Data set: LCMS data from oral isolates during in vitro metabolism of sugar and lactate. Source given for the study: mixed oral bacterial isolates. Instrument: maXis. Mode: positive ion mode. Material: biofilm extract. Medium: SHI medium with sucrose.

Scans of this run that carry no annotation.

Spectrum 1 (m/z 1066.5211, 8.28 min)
616.172 (100), 617.174 (58), 618.172 (20), 619.182 (10), 614.178 (9), 616.297 (7), 433.140 (7), 256.276 (6), 569.026 (6), 656.166 (6), 992.815 (5), 781.029 (5), 856.180 (5), 524.161 (5), 615.187 (5), 654.626 (5), 832.148 (5), 938.748 (5), 634.275 (5), 634.201 (5), 404.365 (5), 474.705 (5), 523.128 (5), 526.133 (5), 863.033 (5), 1038.769 (5), 614.664 (4), 580.162 (4), 442.009 (4), 657.218 (4), 787.035 (4), 280.223 (4), 779.058 (4), 568.197 (4), 615.073 (4), 463.049 (3)

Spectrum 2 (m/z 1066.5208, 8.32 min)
616.176 (100), 617.181 (42), 618.186 (20), 614.174 (9), 614.219 (9), 1050.186 (8), 615.828 (7), 674.128 (7), 403.227 (7), 705.566 (7), 616.253 (6), 618.288 (6), 615.181 (6), 615.512 (6), 467.548 (5), 498.985 (5), 620.707 (5), 557.153 (5), 733.112 (5), 896.909 (5), 634.179 (5), 558.154 (5), 620.182 (5), 755.203 (5), 615.049 (4), 823.690 (4), 688.093 (4), 615.242 (4), 783.999 (4), 788.012 (4), 710.109 (4), 970.631 (4), 331.100 (4), 621.693 (4), 739.082 (4), 749.152 (4)

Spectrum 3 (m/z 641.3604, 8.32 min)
641.362 (100), 351.345 (95), 426.115 (95), 617.171 (95), 616.166 (93), 557.159 (82), 577.131 (80), 498.146 (77), 465.333 (75), 499.149 (72), 638.935 (72), 549.085 (70), 525.174 (68), 587.386 (68), 511.185 (65), 492.007 (63), 497.135 (62), 582.367 (60), 579.392 (58), 623.022 (55), 638.649 (55), 556.854 (53), 263.171 (52), 467.337 (50), 593.496 (50), 615.168 (50), 465.993 (48), 588.094 (48), 614.148 (47), 618.187 (47), 217.028 (45), 573.164 (45), 629.828 (45), 447.173 (43), 466.324 (43), 475.143 (43)

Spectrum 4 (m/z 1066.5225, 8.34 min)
616.176 (100), 617.179 (34), 618.182 (17), 614.184 (11), 616.687 (10), 617.734 (9), 615.169 (9), 163.975 (9), 285.838 (9), 435.414 (8), 522.138 (8), 447.211 (7), 618.273 (7), 617.287 (7), 515.157 (6), 289.800 (6), 616.110 (6), 784.010 (6), 176.872 (6), 715.783 (6), 825.019 (6), 616.804 (6), 635.185 (6), 558.165 (6), 616.296 (6), 635.227 (5), 694.170 (5), 836.668 (5), 425.057 (5), 754.471 (5), 363.248 (5), 539.199 (5), 617.373 (5), 1062.131 (5), 632.100 (5), 387.892 (4)

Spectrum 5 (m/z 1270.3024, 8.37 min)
616.173 (100), 617.176 (31), 618.179 (17), 614.177 (16), 615.170 (14), 1175.813 (11), 712.081 (11), 1231.315 (11), 613.123 (11), 1014.156 (11), 622.060 (10), 269.124 (10), 979.370 (10), 613.167 (9), 1229.336 (9), 1229.379 (9), 530.034 (9), 1265.327 (9), 268.167 (8), 616.259 (8), 674.137 (8), 804.080 (8), 1080.041 (8), 569.164 (8), 595.178 (8), 1229.356 (8), 1010.557 (8), 1268.327 (8), 615.952 (8), 729.065 (8), 1236.708 (8), 635.202 (7), 571.185 (7), 634.195 (7), 924.068 (7), 1213.359 (7)

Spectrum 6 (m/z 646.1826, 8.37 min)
644.009 (100), 282.233 (13), 625.704 (11), 616.178 (10), 615.172 (10), 630.152 (10), 412.310 (9), 422.095 (9), 630.661 (9), 366.148 (9), 596.439 (8), 643.516 (8), 570.393 (7), 573.164 (7), 646.179 (7), 510.139 (7), 525.003 (7), 414.254 (7), 607.432 (7), 498.146 (7), 470.954 (6), 246.853 (6), 346.110 (6), 395.085 (6), 558.178 (6), 629.708 (6), 314.173 (6), 588.195 (6), 615.089 (5), 631.163 (5), 604.012 (5), 644.398 (5), 454.123 (5), 614.162 (5), 634.606 (5), 510.179 (5)

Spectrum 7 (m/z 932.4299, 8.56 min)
616.174 (100), 617.182 (31), 618.183 (16), 286.174 (9), 696.107 (9), 307.263 (8), 738.196 (7), 135.036 (7), 577.140 (7), 254.821 (6), 297.879 (6), 479.765 (6), 557.190 (6), 616.880 (6), 826.002 (6), 210.108 (5), 398.205 (5), 841.724 (5), 353.887 (5), 841.978 (5), 746.314 (5), 766.262 (5), 782.035 (5), 857.128 (5), 615.192 (5), 616.391 (5), 622.029 (5), 635.177 (5), 614.184 (5), 633.105 (5), 366.867 (4), 473.113 (4), 570.180 (4), 709.097 (4), 420.773 (4), 381.944 (4)

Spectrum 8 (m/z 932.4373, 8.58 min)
616.174 (100), 557.157 (17), 626.142 (15), 618.181 (14), 311.120 (13), 607.839 (12), 476.045 (11), 483.163 (11), 425.094 (10), 617.184 (10), 716.075 (10), 309.197 (10), 340.237 (9), 584.086 (9), 473.035 (9), 487.191 (8), 730.386 (8), 821.005 (8), 712.054 (8), 737.219 (8), 709.145 (8), 709.585 (8), 437.063 (8), 867.016 (8), 616.411 (8), 759.887 (8), 892.919 (8), 375.241 (7), 560.307 (7), 614.185 (7), 712.091 (7), 743.558 (7), 614.670 (6), 718.082 (6), 498.151 (6), 577.967 (6)

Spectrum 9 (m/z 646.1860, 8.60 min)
644.009 (100), 646.192 (21), 632.157 (15), 572.172 (14), 405.345 (12), 634.681 (11), 291.105 (11), 243.976 (11), 603.170 (11), 184.068 (11), 545.156 (11), 617.255 (10), 554.141 (10), 450.133 (10), 644.077 (10), 305.204 (9), 351.900 (9), 572.160 (9), 624.775 (9), 271.068 (9), 525.705 (9), 644.119 (9), 401.174 (9), 465.178 (9), 643.147 (9), 176.875 (9), 644.178 (9), 604.177 (8), 228.945 (8), 643.944 (8), 230.246 (8), 608.417 (8), 629.150 (8), 427.175 (8), 596.930 (8), 630.167 (8)

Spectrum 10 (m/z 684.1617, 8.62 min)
656.169 (100), 657.170 (50), 521.140 (36), 522.142 (22), 617.180 (19), 658.169 (18), 523.144 (18), 684.154 (18), 499.158 (18), 654.149 (17), 655.171 (15), 655.273 (14), 594.174 (14), 593.141 (13), 577.138 (12), 681.450 (12), 135.002 (12), 574.136 (12), 482.691 (11), 520.309 (11), 638.142 (11), 656.617 (11), 266.999 (11), 534.138 (11), 580.129 (11), 554.165 (10), 626.117 (10), 264.087 (10), 356.333 (10), 495.134 (10), 606.932 (10), 197.057 (10), 645.110 (10), 646.186 (10), 266.876 (10), 161.131 (10)

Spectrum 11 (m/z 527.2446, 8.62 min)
527.239 (100), 287.177 (16), 382.675 (12), 266.915 (12), 337.165 (12), 213.074 (12), 115.043 (11), 117.041 (11), 492.673 (11), 282.838 (10), 251.123 (10), 438.864 (10), 203.953 (10), 215.056 (10), 281.099 (9), 299.112 (9), 323.905 (9), 314.360 (9), 137.021 (8), 156.092 (8), 471.178 (8), 511.437 (8), 416.239 (8), 352.777 (8), 437.740 (8), 503.052 (8), 229.098 (7), 328.256 (7), 195.070 (7), 317.908 (7), 465.564 (7), 289.107 (7), 162.056 (6), 525.272 (6), 338.205 (6), 340.189 (6)

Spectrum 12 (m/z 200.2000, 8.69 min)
200.201 (100), 95.087 (15), 154.069 (14), 133.073 (12), 139.147 (12), 158.961 (11), 137.965 (10), 141.937 (10), 114.947 (9), 156.977 (9)
